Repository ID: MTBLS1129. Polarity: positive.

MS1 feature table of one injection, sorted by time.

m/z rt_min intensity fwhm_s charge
519.319 3.86 5.8e4 2 -
519.069 3.86 5.4e4 2 2
518.083 3.86 5.4e4 2 -
517.838 3.86 4.6e4 2 -
686.084 3.86 4.2e4 2 3
518.332 3.86 3.1e4 2 -
520.561 3.86 2.6e4 1 -
513.825 3.86 2.1e4 2 -
514.815 3.86 1.6e4 2 2
520.812 3.86 1.3e4 1 -
678.757 3.86 1.3e4 2 3
519.823 3.86 1.2e4 2 -
518.585 3.86 1.1e4 2 -
534.566 3.86 8.1e3 1 -
520.046 3.86 7.3e3 2 -
536.053 3.86 6.8e3 1 -
513.575 3.87 1.9e4 2 2
688.077 3.87 1.3e4 3 3
518.806 3.87 7.9e3 2 -
521.550 3.87 7.6e3 2 2
516.313 3.87 7.5e3 2 -
521.798 3.87 6.7e3 2 -
699.107 3.87 6.5e4 2 3
530.326 3.87 6.3e4 2 -
530.080 3.87 6.2e4 2 2
529.092 3.87 6.1e4 2 -
528.838 3.87 5.7e4 2 2
700.762 3.87 3.8e4 2 3
524.837 3.87 2.3e4 3 -
524.583 3.87 2.1e4 2 2
525.820 3.87 1.8e4 2 2
526.073 3.87 1.7e4 2 -
693.428 3.87 8.7e3 2 3
545.822 3.87 8.6e3 1 -
545.572 3.87 7.9e3 2 -
531.052 3.87 7.5e3 2 -
531.571 3.88 2.5e4 2 -
531.825 3.88 1.4e4 3 -
529.591 3.88 1.4e4 2 -
702.417 3.88 1.2e4 2 3
530.826 3.88 1.2e4 3 -
532.552 3.88 8.3e3 2 2
537.077 3.88 1.7e4 2 -
527.322 3.88 8.3e3 2 -
759.571 3.88 8.0e3 19 -
540.096 3.89 7.3e4 2 -
541.085 3.89 7.0e4 2 2
541.333 3.89 6.9e4 2 -
539.849 3.89 6.0e4 2 2
713.781 3.89 5.9e4 2 3
715.432 3.89 3.8e4 2 3
542.323 3.89 3.2e4 1 -
542.573 3.89 3.0e4 1 -
535.839 3.89 2.2e4 2 -
535.588 3.89 2.1e4 2 2
536.827 3.89 1.7e4 2 2
540.598 3.89 1.6e4 2 -
541.834 3.89 1.5e4 2 -
543.560 3.89 9.3e3 3 2
543.812 3.89 9.2e3 2 -
556.580 3.89 8.9e3 2 2
540.816 3.89 8.0e3 2 -
708.115 3.89 7.7e3 2 3
717.758 3.89 7.2e3 2 -
717.096 3.89 1.1e4 2 -
551.104 3.90 8.7e4 2 -
552.343 3.90 8.6e4 2 -
552.093 3.90 7.5e4 2 2
550.854 3.90 7.3e4 2 2
728.456 3.90 5.4e4 2 3
730.109 3.90 3.7e4 2 3
553.333 3.90 3.4e4 2 2
546.846 3.90 2.6e4 2 -
546.596 3.90 2.1e4 2 2
551.603 3.90 1.9e4 2 -
552.842 3.90 1.8e4 2 -
548.082 3.90 1.8e4 2 -
547.833 3.90 1.7e4 2 2
567.588 3.90 1.0e4 1 -
723.126 3.90 8.5e3 2 3
722.778 3.90 7.7e3 2 -
272.936 3.90 7.3e3 10 -
553.064 3.90 7.3e3 2 -
553.586 3.90 3.6e4 2 -
554.569 3.90 1.1e4 2 2
731.763 3.90 1.0e4 1 3
782.565 3.90 8.6e3 18 -
554.818 3.90 7.9e3 2 -
562.110 3.91 1.0e5 2 -
563.350 3.91 9.9e4 2 -
563.100 3.91 8.7e4 2 2
561.858 3.91 8.7e4 2 2
743.132 3.91 4.8e4 2 3
744.784 3.91 3.3e4 2 3
562.612 3.91 2.6e4 2 -
563.848 3.91 2.5e4 2 -
557.600 3.91 2.1e4 2 2
558.837 3.91 1.9e4 2 2
559.091 3.91 1.8e4 2 -
746.438 3.91 9.6e3 2 3
578.589 3.91 9.5e3 2 -
549.336 3.91 9.4e3 2 -
564.072 3.91 7.6e3 2 -
568.327 3.91 6.9e3 2 -
564.344 3.91 3.8e4 2 -
557.853 3.91 2.7e4 2 -
565.826 3.91 1.1e4 2 -
565.573 3.91 1.0e4 2 2
574.107 3.92 9.2e4 2 2
572.866 3.92 9.2e4 2 2
757.807 3.92 4.9e4 2 3
575.345 3.92 4.5e4 2 -
759.464 3.92 3.1e4 2 3
573.617 3.92 3.0e4 2 -
574.855 3.92 2.7e4 2 -
568.610 3.92 2.5e4 2 2
569.847 3.92 2.0e4 2 2
570.096 3.92 1.8e4 2 -
758.811 3.92 1.6e4 2 -
560.345 3.92 1.2e4 1 -
573.859 3.92 1.1e4 1 -
589.600 3.92 1.1e4 2 -
752.467 3.92 7.0e3 1 3
575.598 3.93 4.4e4 2 -
576.581 3.93 1.3e4 2 2
576.831 3.93 1.2e4 2 1
761.115 3.93 1.0e4 2 3
579.333 3.93 7.2e3 2 -
560.595 3.93 6.6e3 2 -
585.113 3.93 1.0e5 2 2
583.875 3.93 9.7e4 2 2
772.483 3.93 4.6e4 2 3
586.350 3.93 4.3e4 1 2
774.136 3.93 3.1e4 2 3
584.626 3.93 3.1e4 2 -
579.868 3.93 3.0e4 1 -
579.614 3.93 2.2e4 2 2
581.104 3.93 2.0e4 2 1
580.854 3.93 1.9e4 1 2
600.602 3.93 1.2e4 2 -
587.586 3.93 1.0e4 2 2
584.868 3.93 1.0e4 1 -
775.788 3.93 9.1e3 2 -
580.582 3.93 6.7e3 3 -
585.865 3.94 3.1e4 2 -
587.838 3.94 1.1e4 2 -
571.599 3.94 7.6e3 1 -
591.589 3.94 6.7e3 2 -
596.117 3.94 1.0e5 2 2
787.158 3.94 4.4e4 2 3
595.633 3.94 3.8e4 2 -
596.871 3.94 3.5e4 2 -
590.873 3.94 3.3e4 2 -
788.811 3.94 3.3e4 2 3
760.583 3.94 2.4e4 20 -
591.858 3.94 1.9e4 2 -
592.111 3.94 1.9e4 2 1
598.108 3.94 1.1e4 1 -
785.593 3.94 9.6e3 2 -
480.696 3.94 9.2e3 2 -
480.499 3.94 9.0e3 2 -
591.372 3.94 8.4e3 2 -
477.293 3.94 8.3e3 1 -
481.276 3.94 7.4e3 1 -
597.612 3.95 5.1e4 2 -
590.623 3.95 2.3e4 2 2
598.598 3.95 1.4e4 2 2
582.354 3.95 1.3e4 2 -
790.467 3.95 1.1e4 2 3
612.108 3.95 7.9e3 2 -
801.834 3.95 5.0e4 2 3
606.638 3.95 4.3e4 2 -
607.876 3.95 3.9e4 2 -
601.878 3.95 3.5e4 2 -
803.487 3.95 3.3e4 2 3
601.628 3.95 2.5e4 2 2
602.866 3.95 2.1e4 1 2
603.115 3.95 2.0e4 2 -
489.503 3.95 1.6e4 2 -
490.500 3.95 1.5e4 2 -
489.304 3.95 1.4e4 2 -
593.362 3.95 1.2e4 2 -
485.896 3.95 1.2e4 1 -
486.102 3.95 1.2e4 2 -
622.623 3.95 1.2e4 2 -
622.865 3.95 1.1e4 2 -
490.700 3.95 9.1e3 1 -
593.614 3.95 8.4e3 2 -
486.891 3.95 8.1e3 1 -
611.854 3.95 7.9e3 2 2
609.353 3.95 6.7e3 1 1
608.368 3.96 4.8e4 2 -
617.646 3.96 4.6e4 2 -
609.854 3.96 1.7e4 2 -
490.298 3.96 1.6e4 2 -
805.472 3.96 1.4e4 2 -
609.602 3.96 1.3e4 2 2
613.602 3.96 7.5e3 2 -
816.508 3.96 5.1e4 2 3
619.372 3.96 5.0e4 2 -
618.882 3.96 4.2e4 2 -
818.162 3.96 3.5e4 2 3
612.635 3.96 3.0e4 2 2
498.310 3.96 2.7e4 2 -
498.111 3.96 2.5e4 2 -
614.125 3.96 2.3e4 2 1
499.102 3.96 2.2e4 2 1
613.872 3.96 1.8e4 1 2
604.369 3.96 1.8e4 2 -
498.511 3.96 1.7e4 2 -
620.859 3.96 1.7e4 2 -
494.904 3.96 1.6e4 2 -
494.704 3.96 1.5e4 2 -
497.323 3.96 1.4e4 2 -
819.812 3.96 1.2e4 2 -
820.480 3.96 1.1e4 2 -
497.121 3.96 1.1e4 1 -
495.899 3.96 1.0e4 1 -
493.918 3.96 1.0e4 2 -
495.107 3.96 9.4e3 2 -
495.697 3.96 9.0e3 1 -
497.521 3.96 7.4e3 1 -
612.884 3.97 3.7e4 2 -
615.375 3.97 1.8e4 2 -
620.608 3.97 1.5e4 2 2
503.911 3.97 1.5e4 2 -
634.366 3.97 1.2e4 2 -
507.691 3.97 1.1e4 2 -
500.299 3.97 1.1e4 2 -
604.620 3.97 1.0e4 2 -
493.715 3.97 8.6e3 2 -
497.904 3.97 7.5e3 2 -
622.108 3.97 7.5e3 1 -
624.606 3.97 7.3e3 2 -
620.359 3.97 7.2e3 2 -
831.185 3.97 5.7e4 2 3
628.652 3.97 5.6e4 2 -
630.379 3.97 5.3e4 2 2
507.119 3.97 4.6e4 2 -
506.916 3.97 4.5e4 2 -
629.890 3.97 4.5e4 2 -
832.836 3.97 3.9e4 2 3
623.892 3.97 3.9e4 2 -
506.127 3.97 2.5e4 2 -
503.510 3.97 2.3e4 2 -
503.710 3.97 2.3e4 2 -
624.146 3.97 2.2e4 2 -
625.128 3.97 2.0e4 1 -
505.927 3.97 1.9e4 2 -
506.327 3.97 1.8e4 2 -
631.131 3.97 1.8e4 2 -
631.864 3.97 1.7e4 2 -
502.721 3.97 1.7e4 2 -
502.520 3.97 1.5e4 2 -
625.382 3.97 1.5e4 1 -
834.488 3.97 1.4e4 2 3
644.880 3.97 1.4e4 2 -
615.629 3.97 1.3e4 2 -
644.628 3.97 1.3e4 2 -
507.516 3.97 1.2e4 2 -
502.924 3.97 9.2e3 1 -
611.121 3.97 9.0e3 1 -
635.612 3.97 7.8e3 2 -
504.906 3.97 7.3e3 2 -
640.896 3.98 5.2e4 2 -
514.936 3.98 4.3e4 2 -
515.131 3.98 3.0e4 2 -
512.312 3.98 2.9e4 2 -
635.885 3.98 2.4e4 1 2
516.322 3.98 1.9e4 2 -
626.633 3.98 1.5e4 2 -
631.612 3.98 1.4e4 2 2
516.497 3.98 1.3e4 1 -
515.336 3.98 1.1e4 2 -
528.319 3.98 1.1e4 1 -
761.595 3.98 9.5e3 2 -
399.769 3.98 9.2e3 15 -
836.136 3.98 7.9e3 2 3
641.640 3.98 7.3e4 2 -
515.921 3.98 7.0e4 2 -
845.857 3.98 6.4e4 2 3
639.659 3.98 6.3e4 2 -
515.725 3.98 5.7e4 2 -
641.386 3.98 5.4e4 2 2
847.511 3.98 5.2e4 2 3
634.898 3.98 4.8e4 2 -
516.125 3.98 4.6e4 2 -
516.916 3.98 4.5e4 2 -
516.711 3.98 4.4e4 2 -
512.517 3.98 3.7e4 2 -
514.733 3.98 3.5e4 2 -
634.645 3.98 3.2e4 2 2
511.524 3.98 2.6e4 2 -
636.136 3.98 2.5e4 2 -
512.719 3.98 2.3e4 2 -
511.324 3.98 1.8e4 2 -
849.164 3.98 1.8e4 2 3
642.868 3.98 1.7e4 2 2
642.619 3.98 1.6e4 2 2
511.728 3.98 1.6e4 1 -
513.510 3.98 1.6e4 2 -
851.147 3.98 1.4e4 2 -
518.098 3.98 1.2e4 2 -
848.861 3.98 9.3e3 1 -
517.494 3.98 8.9e3 2 -
513.092 3.98 6.8e3 2 -
524.527 3.99 9.2e4 2 -
523.740 3.99 7.9e4 2 -
524.930 3.99 7.5e4 2 -
860.536 3.99 7.3e4 2 3
650.666 3.99 7.0e4 2 -
651.904 3.99 6.1e4 2 -
862.191 3.99 6.0e4 2 3
645.906 3.99 5.0e4 1 -
523.937 3.99 4.8e4 2 -
525.924 3.99 4.2e4 2 -
521.524 3.99 3.0e4 2 1
645.653 3.99 3.0e4 2 -
525.127 3.99 2.8e4 2 -
526.704 3.99 2.8e4 2 -
863.843 3.99 2.5e4 2 3
637.388 3.99 2.2e4 2 -
517.912 3.99 1.9e4 2 -
525.299 3.99 1.9e4 2 -
653.149 3.99 1.8e4 2 -
524.142 3.99 1.8e4 2 -
647.395 3.99 1.7e4 2 -
517.316 3.99 1.3e4 2 -
526.300 3.99 1.2e4 2 -
537.122 3.99 1.2e4 1 -
644.120 3.99 9.4e3 1 -
521.901 3.99 9.3e3 1 -
506.708 3.99 7.9e3 2 -
642.369 3.99 7.6e3 1 -
646.619 3.99 7.2e3 1 -
652.648 3.99 8.5e4 2 -
652.395 3.99 6.9e4 2 2
525.521 3.99 6.0e4 2 -
656.909 3.99 5.7e4 2 -
523.536 3.99 5.1e4 2 -
521.326 3.99 4.1e4 2 -
521.121 3.99 3.5e4 2 -
520.131 3.99 3.1e4 2 -
653.881 3.99 2.7e4 2 1
658.147 3.99 2.5e4 2 -
545.928 3.99 2.1e4 1 -
653.629 3.99 2.1e4 2 2
520.533 3.99 2.0e4 1 -
524.321 3.99 1.8e4 2 -
865.485 3.99 1.7e4 2 3
655.378 3.99 1.5e4 2 2
637.643 3.99 1.3e4 2 -
529.704 3.99 1.2e4 2 -
530.702 3.99 1.1e4 1 -
527.501 3.99 9.8e3 2 -
869.876 3.99 8.8e3 2 -
527.103 3.99 8.5e3 1 -
653.379 3.99 8.4e3 1 -
523.097 3.99 7.7e3 2 -
532.543 4.00 1.0e5 2 -
533.733 4.00 1.0e5 2 -
661.670 4.00 8.5e4 2 -
534.528 4.00 8.5e4 2 -
875.209 4.00 8.4e4 2 3
532.742 4.00 7.9e4 2 -
532.344 4.00 7.7e4 2 -
534.328 4.00 7.7e4 2 -
524.727 4.00 7.5e4 2 -
876.865 4.00 6.9e4 2 3
534.728 4.00 6.5e4 2 -
530.128 4.00 5.9e4 2 1
529.139 4.00 5.1e4 2 -
529.930 4.00 4.9e4 2 -
533.932 4.00 4.0e4 2 -
530.327 4.00 3.7e4 1 -
656.657 4.00 3.6e4 2 -
529.337 4.00 3.4e4 1 -
528.933 4.00 3.2e4 2 -
878.516 4.00 2.8e4 2 3
880.165 4.00 2.3e4 1 3
655.131 4.00 1.8e4 2 2
538.511 4.00 1.6e4 2 -
535.105 4.00 1.2e4 2 -
644.393 4.00 1.0e4 3 -
884.883 4.00 1.0e4 1 -
668.634 4.00 9.6e3 1 -
541.147 4.00 9.8e4 2 -
543.132 4.00 9.6e4 2 -
889.886 4.00 9.5e4 2 3
672.679 4.00 9.1e4 2 -
891.537 4.00 7.8e4 2 3
543.536 4.00 7.6e4 2 -
673.915 4.00 7.2e4 2 -
538.935 4.00 6.5e4 2 -
667.917 4.00 6.3e4 2 -
538.730 4.00 5.9e4 2 -
537.941 4.00 5.4e4 2 -
542.742 4.00 5.4e4 2 -
539.136 4.00 4.6e4 2 1
537.739 4.00 4.3e4 2 -
